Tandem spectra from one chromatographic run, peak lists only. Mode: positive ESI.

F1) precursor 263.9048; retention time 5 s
Ion m/z   int
-------------------
57.0430   0.21
84.9607   0.43
183.9149  0.36
186.9380  0.29
194.1639  0.32
194.9079  0.32
201.9248  0.64
235.7425  0.31
237.9104  1.00
242.8907  0.34

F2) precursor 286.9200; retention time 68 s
Ion m/z   int
-------------------
263.9048  1.00
264.9084  0.15
265.9016  0.04
286.9206  0.21

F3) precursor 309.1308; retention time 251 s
Ion m/z   int
-------------------
59.0500   0.02
88.1139   0.01
189.9810  0.01
263.9082  0.05
286.9214  0.16
287.9248  0.02
309.1304  1.00

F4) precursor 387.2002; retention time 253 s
Ion m/z   int
-------------------
81.0706   0.05
89.0605   0.07
201.9489  0.05
213.2547  0.06
244.9300  0.05
248.2341  0.06
341.1979  0.18
378.0909  0.06
387.1992  1.00

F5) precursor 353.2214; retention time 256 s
Ion m/z   int
-------------------
124.0872  0.21
148.0889  0.17
230.1401  1.00
231.1460  0.12
308.9020  0.08

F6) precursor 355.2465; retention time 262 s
Ion m/z   int
-------------------
56.0146   0.04
57.0703   0.05
184.0759  0.20
264.2737  0.08
265.3339  0.05
308.9030  0.10
333.8556  0.07
355.2460  1.00

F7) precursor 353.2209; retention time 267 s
Ion m/z   int
-------------------
124.0887  0.18
148.0892  0.18
230.1402  1.00
231.1472  0.15
308.9030  0.04

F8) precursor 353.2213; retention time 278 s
Ion m/z   int
-------------------
124.0887  0.16
148.0872  0.17
230.1195  0.07
230.1402  1.00
231.1465  0.14
308.9049  0.12
313.8881  0.05

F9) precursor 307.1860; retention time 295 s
Ion m/z   int
-------------------
52.0636   0.03
62.0877   0.03
81.9146   0.04
90.9771   0.13
202.8985  0.05
220.9094  0.14
238.9236  0.04
307.1876  1.00

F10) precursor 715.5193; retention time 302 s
Ion m/z   int
-------------------
59.0496   1.00
115.0764  0.05
117.0912  0.30
175.1352  0.04
184.0737  0.59

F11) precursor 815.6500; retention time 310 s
Ion m/z   int
-------------------
86.0965   0.12
125.0000  0.05
184.0736  1.00
185.0772  0.17
186.0780  0.07

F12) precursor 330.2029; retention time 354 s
Ion m/z   int
-------------------
83.0614   0.11
124.0871  0.61
125.0911  0.06
148.0875  0.13
165.1137  0.56
166.0978  0.22
207.1242  1.00
208.1305  0.14

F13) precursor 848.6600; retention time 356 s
Ion m/z   int
-------------------
86.0965   0.18
146.9817  0.14
184.0735  1.00
185.0775  0.06

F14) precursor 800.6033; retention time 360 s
Ion m/z   int
-------------------
86.0966   0.17
125.0020  0.04
146.9838  0.11
184.0735  1.00
185.0772  0.08

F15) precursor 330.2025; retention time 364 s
Ion m/z   int
-------------------
83.0611   0.07
124.0871  0.59
125.0728  0.06
148.0870  0.11
165.1136  0.47
166.0977  0.21
166.1181  0.05
207.1242  1.00
208.1283  0.13

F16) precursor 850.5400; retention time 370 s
Ion m/z   int
-------------------
86.0965   0.36
146.9820  0.66
184.0736  1.00
185.0796  0.09
599.5067  0.04

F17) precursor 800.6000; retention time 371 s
Ion m/z   int
-------------------
86.0965   0.19
146.9818  0.13
184.0735  1.00
185.0794  0.07

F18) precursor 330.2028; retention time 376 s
Ion m/z   int
-------------------
83.0610   0.11
124.0871  0.77
148.0873  0.19
165.1137  0.55
166.0993  0.18
207.1241  1.00
208.1296  0.12

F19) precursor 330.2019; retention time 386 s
Ion m/z   int
-------------------
83.0611   0.05
124.0871  0.65
148.0880  0.05
165.1137  0.60
166.0990  0.16
207.1240  1.00
327.3230  0.04

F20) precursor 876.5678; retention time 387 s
Ion m/z   int
-------------------
86.0965   0.41
146.9819  1.00
184.0734  0.23
625.5282  0.08

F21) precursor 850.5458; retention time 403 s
Ion m/z   int
-------------------
69.0705   0.04
86.0963   0.49
96.9937   0.04
146.9818  0.92
184.0735  1.00
185.0789  0.05
201.8398  0.04

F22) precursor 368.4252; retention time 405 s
Ion m/z   int
-------------------
60.0815   0.04
64.9780   0.03
71.9882   0.02
90.9771   0.07
198.1355  0.02
324.3314  0.12
325.3339  0.02
368.4252  1.00

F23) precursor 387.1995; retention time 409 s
Ion m/z   int
-------------------
61.9903   0.04
64.9781   0.07
106.9254  0.04
145.8117  0.05
156.0420  0.04
176.1123  0.05
216.0090  0.05
341.1971  0.16
387.1993  1.00

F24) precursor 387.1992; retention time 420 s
Ion m/z   int
-------------------
64.9780   0.16
81.0332   0.04
105.8800  0.04
114.8681  0.05
135.9736  0.05
182.1821  0.05
184.8913  0.09
341.2003  0.09
387.1987  1.00

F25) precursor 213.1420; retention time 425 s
Ion m/z   int
-------------------
88.0763   0.07
129.0493  0.15
131.0284  0.05
131.9306  0.04
145.0450  0.22
159.8158  0.04
195.1339  0.16
197.1132  0.08
213.1418  1.00

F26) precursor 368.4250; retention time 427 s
Ion m/z   int
-------------------
60.0815   0.07
64.9782   0.02
80.9487   0.02
90.9771   0.05
105.0594  0.02
161.1148  0.02
184.1331  0.02
324.3255  0.16
325.3326  0.02
368.4250  1.00

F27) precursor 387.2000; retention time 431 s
Ion m/z   int
-------------------
64.9782   0.06
89.0607   0.05
184.8913  0.17
252.8774  0.06
252.9730  0.05
341.1984  0.07
346.0007  0.05
387.1989  1.00

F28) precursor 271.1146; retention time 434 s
Ion m/z   int
-------------------
60.9483   0.05
64.9782   0.13
109.1266  0.05
135.0048  0.28
150.8241  0.05
153.0820  0.06
160.8313  0.06
162.9987  0.07
254.2525  0.40
271.1152  1.00

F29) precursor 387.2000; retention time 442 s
Ion m/z   int
-------------------
64.9783   0.19
133.0871  0.07
161.0648  0.05
163.9652  0.05
184.8916  0.21
219.2177  0.05
252.8796  0.05
283.8909  0.05
341.1986  0.22
387.1990  1.00

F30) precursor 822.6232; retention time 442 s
Ion m/z   int
-------------------
86.0965   0.19
146.9840  0.18
184.0736  1.00

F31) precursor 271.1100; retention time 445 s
Ion m/z   int
-------------------
61.0417   0.08
64.9781   0.23
97.0894   0.10
135.0047  0.43
135.9257  0.11
163.0000  0.10
217.8448  0.11
231.1287  0.11
254.2479  1.00

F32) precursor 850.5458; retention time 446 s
Ion m/z   int
-------------------
81.0712   0.04
86.0965   0.52
146.9821  0.92
184.0736  1.00
437.9701  0.05
600.5146  0.07
782.5737  0.05

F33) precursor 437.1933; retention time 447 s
Ion m/z   int
-------------------
64.9779   0.12
80.9487   0.04
81.9880   0.03
90.9774   0.05
91.1263   0.03
437.1929  1.00

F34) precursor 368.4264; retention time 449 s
Ion m/z   int
-------------------
60.0816   0.04
62.0243   0.02
64.9781   0.03
74.9909   0.02
80.9484   0.04
90.9774   0.12
96.9223   0.02
193.9161  0.02
324.3256  0.17
368.4256  1.00

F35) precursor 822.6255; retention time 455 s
Ion m/z   int
-------------------
86.0965   0.22
146.9817  0.16
184.0735  1.00

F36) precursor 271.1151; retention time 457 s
Ion m/z   int
-------------------
64.9783   0.27
87.9238   0.07
135.0037  0.21
162.9995  0.07
254.2473  0.54
271.1150  1.00

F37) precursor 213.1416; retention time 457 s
Ion m/z   int
-------------------
73.0959   0.03
88.0761   0.13
115.0986  0.03
129.0481  0.26
131.0286  0.05
145.0434  0.36
195.1335  0.08
197.1129  0.07
213.1421  1.00

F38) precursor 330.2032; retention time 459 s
Ion m/z   int
-------------------
83.0605   0.12
124.0871  0.76
125.0711  0.06
125.0908  0.05
148.0871  0.16
165.1136  0.63
166.0976  0.26
166.1167  0.06
207.1243  1.00
208.1275  0.13

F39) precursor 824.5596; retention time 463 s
Ion m/z   int
-------------------
86.0965   0.29
125.0000  0.05
146.9819  0.08
162.9558  0.17
184.0736  1.00
185.0772  0.08

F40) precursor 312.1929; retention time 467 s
Ion m/z   int
-------------------
107.0605  0.22
124.0872  0.29
148.0872  0.33
189.1137  0.36
192.9110  0.25
230.1401  1.00
231.1434  0.18
248.9005  0.52
254.1397  0.23
266.9110  0.29

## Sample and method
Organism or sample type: Homo sapiens
MS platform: Q Exactive
Preparation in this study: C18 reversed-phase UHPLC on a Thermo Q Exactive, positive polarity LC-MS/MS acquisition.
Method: C18 RP-UHPLC, positive mode, Q Exactive
Material: blood plasma
Study: ONR HumanStudy
Repository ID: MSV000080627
